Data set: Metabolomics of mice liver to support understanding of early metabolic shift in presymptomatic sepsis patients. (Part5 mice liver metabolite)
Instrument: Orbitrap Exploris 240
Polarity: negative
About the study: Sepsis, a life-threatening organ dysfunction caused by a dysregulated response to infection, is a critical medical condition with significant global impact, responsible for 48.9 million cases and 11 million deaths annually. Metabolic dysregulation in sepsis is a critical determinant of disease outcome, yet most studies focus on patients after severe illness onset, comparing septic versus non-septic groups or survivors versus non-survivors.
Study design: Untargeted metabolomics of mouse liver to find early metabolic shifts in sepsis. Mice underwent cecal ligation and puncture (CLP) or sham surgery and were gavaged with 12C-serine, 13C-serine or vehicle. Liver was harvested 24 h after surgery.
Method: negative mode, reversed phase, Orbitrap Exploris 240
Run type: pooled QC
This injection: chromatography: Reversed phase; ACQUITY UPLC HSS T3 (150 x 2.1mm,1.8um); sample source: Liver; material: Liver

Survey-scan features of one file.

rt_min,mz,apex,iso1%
11.99,102.934,7.4e4,-
11.99,146.884,4.0e4,-
12.02,223.902,1.4e5,-
12.02,302.874,4.2e4,-
12.02,550.800,3.9e4,-
12.05,356.130,5.4e4,-
12.05,342.854,4.3e4,-
12.06,102.933,6.5e4,-
12.06,155.897,4.0e4,-
12.07,349.867,5.2e4,-
12.07,553.876,4.3e4,-
12.07,437.814,4.0e4,-
12.07,244.884,3.9e4,-
12.08,251.915,4.2e4,-
12.08,624.708,4.0e4,-
12.08,145.924,3.9e4,-
12.09,201.867,5.2e4,-
12.09,235.827,4.3e4,-
12.11,610.810,4.2e4,-
12.12,102.933,8.5e4,-
12.12,265.148,5.1e4,-
12.12,199.887,4.6e4,-
12.12,367.877,4.5e4,-
12.13,474.781,3.9e4,-
12.14,294.880,5.5e4,-
12.14,414.851,4.0e4,-
12.14,181.907,3.9e4,-
12.15,200.859,1.4e5,-
12.15,131.944,4.0e4,-
12.16,102.934,7.9e4,-
12.16,611.718,4.5e4,-
12.17,308.864,4.1e4,-
12.17,393.894,4.1e4,-
12.18,203.087,9.3e4,-
12.18,104.929,4.7e4,-
12.18,451.808,4.3e4,-
12.18,141.936,4.0e4,-
12.18,147.935,3.9e4,-
12.18,482.811,3.9e4,-
12.19,270.971,4.6e4,-
12.19,654.806,4.3e4,-
12.19,159.887,3.9e4,-
12.20,465.305,5.1e4,-
12.20,519.778,4.1e4,-
12.23,149.004,3.9e4,-
12.24,338.874,2.5e5,-
12.24,527.808,2.5e5,-
12.24,498.785,1.4e5,-
12.24,500.785,1.3e5,-
12.24,350.858,1.0e5,-
12.24,658.715,6.5e4,-
12.24,583.810,5.8e4,-
12.24,342.825,4.2e4,-
12.25,410.812,6.2e4,-
12.25,201.866,6.0e4,-
12.25,598.854,4.3e4,-
12.25,552.795,4.2e4,-
12.25,418.846,4.0e4,-
12.25,114.949,4.0e4,-
12.26,223.901,1.3e5,-
12.26,134.895,1.1e5,-
12.26,259.872,4.1e4,-
12.27,244.884,4.3e4,-
12.28,102.934,9.2e4,-
12.29,426.829,4.8e4,-
12.29,778.711,3.9e4,-
12.31,507.876,3.9e4,-
12.34,464.803,4.3e4,-
12.35,339.807,4.4e4,-
12.35,224.909,4.2e4,-
12.38,754.741,4.5e4,-
12.38,343.894,4.2e4,-
12.38,271.874,4.0e4,-
12.39,462.879,6.8e4,-
12.39,489.826,4.0e4,-
12.41,162.934,5.0e4,-
12.42,175.962,6.7e4,-
12.42,212.921,5.6e4,-
12.42,464.164,4.7e4,-
12.42,231.871,4.1e4,-
12.43,200.859,2.8e5,-
12.43,515.823,2.7e5,14
12.43,338.874,2.0e5,-
12.43,527.808,1.4e5,-
12.43,660.710,1.3e5,-
12.43,455.803,6.6e4,-
12.43,262.858,6.4e4,-
12.43,280.869,4.3e4,-
12.47,202.929,4.1e4,-
12.47,417.849,3.9e4,-
12.48,223.902,1.4e5,-
12.48,288.937,4.2e4,-
12.51,541.824,4.4e4,-
12.51,390.872,4.0e4,-
12.52,218.952,4.4e4,-
12.53,515.823,2.2e5,-
12.53,469.781,5.6e4,-
12.53,553.876,4.4e4,-
12.53,173.876,3.9e4,-
12.54,550.800,3.9e4,-
12.56,478.777,4.7e4,-
12.58,384.874,4.4e4,-
12.59,219.951,1.5e5,-
12.60,99.926,2.2e5,-
12.60,98.939,2.2e5,-
12.60,132.923,1.7e5,-
12.60,183.856,1.4e5,-
12.60,145.923,1.3e5,-
12.60,212.911,1.1e5,-
12.60,102.932,1.1e5,-
12.60,158.939,9.8e4,-
12.60,127.942,9.0e4,-
12.60,241.914,8.4e4,-
12.60,114.949,8.0e4,-
12.60,199.851,7.3e4,-
12.60,201.867,7.0e4,-
12.60,142.929,7.0e4,-
12.60,147.947,5.6e4,-
12.60,202.929,5.4e4,-
12.60,86.947,4.7e4,-
12.60,259.872,4.7e4,-
12.60,285.853,4.5e4,-
12.60,235.827,3.9e4,-
12.62,624.708,4.3e4,-
12.63,338.874,2.5e5,-
12.63,660.710,2.2e5,-
12.63,527.808,2.0e5,-
12.63,498.785,1.6e5,-
12.63,611.718,4.9e4,-
12.63,482.811,4.3e4,-
12.63,518.832,4.1e4,-
12.65,342.825,4.8e4,-
12.65,327.831,4.6e4,-
12.65,187.098,3.9e4,-
12.70,338.874,2.7e5,-
12.70,527.808,2.6e5,-
12.70,200.859,2.3e5,-
12.70,132.923,1.5e5,-
12.70,350.858,1.4e5,-
12.70,561.865,1.2e5,-
12.70,597.791,1.1e5,-
12.70,500.784,1.1e5,-
12.70,462.879,5.9e4,-
12.70,124.891,5.5e4,-
12.70,251.938,4.4e4,-
12.73,102.934,8.5e4,-
12.73,257.920,4.1e4,-
12.74,147.939,4.1e4,-
12.75,790.696,3.9e4,-
12.77,358.841,4.0e4,-
12.78,102.933,6.0e4,-
12.78,426.829,4.1e4,-
12.81,166.994,4.4e4,-
12.81,101.981,4.2e4,-
12.81,342.854,4.0e4,-
12.81,464.803,4.0e4,-
12.83,102.933,6.8e4,-
12.84,474.781,4.1e4,-
12.84,186.853,3.9e4,-
12.87,102.934,1.1e5,-
12.87,186.934,4.3e4,-
12.87,579.813,3.9e4,-
12.88,754.740,4.7e4,-
12.89,199.899,5.6e4,-
12.89,266.896,4.6e4,-
12.91,223.902,1.5e5,-
12.91,173.876,4.5e4,-
12.91,455.787,4.4e4,-
12.91,149.004,4.2e4,-
12.91,158.939,4.0e4,-
12.92,657.717,4.2e4,-
12.92,256.867,4.0e4,-
12.93,524.775,5.1e4,-
12.94,278.890,5.0e4,-
12.94,199.887,4.3e4,-
12.95,462.879,6.8e4,-
12.96,553.876,4.6e4,-
12.96,318.798,4.3e4,-
12.96,611.718,4.1e4,-
12.97,178.904,4.0e4,-
12.98,210.867,4.9e4,-
12.99,464.164,1.6e5,-
12.99,257.920,4.6e4,-
12.99,384.874,4.2e4,-
12.99,594.838,4.1e4,-
12.99,155.897,4.0e4,-
13.00,102.934,7.3e4,-
13.00,487.170,4.2e4,-
13.01,454.135,1.9e5,24
13.01,477.142,6.2e4,-
13.01,766.054,4.3e4,-
13.03,474.193,9.2e4,-
13.03,466.161,6.8e4,-
13.03,181.907,4.1e4,-
13.03,178.961,3.9e4,-
13.05,515.823,2.5e5,14
13.05,500.784,1.2e5,-
13.05,527.807,1.2e5,-
13.05,102.933,7.6e4,-
13.05,224.909,4.5e4,-
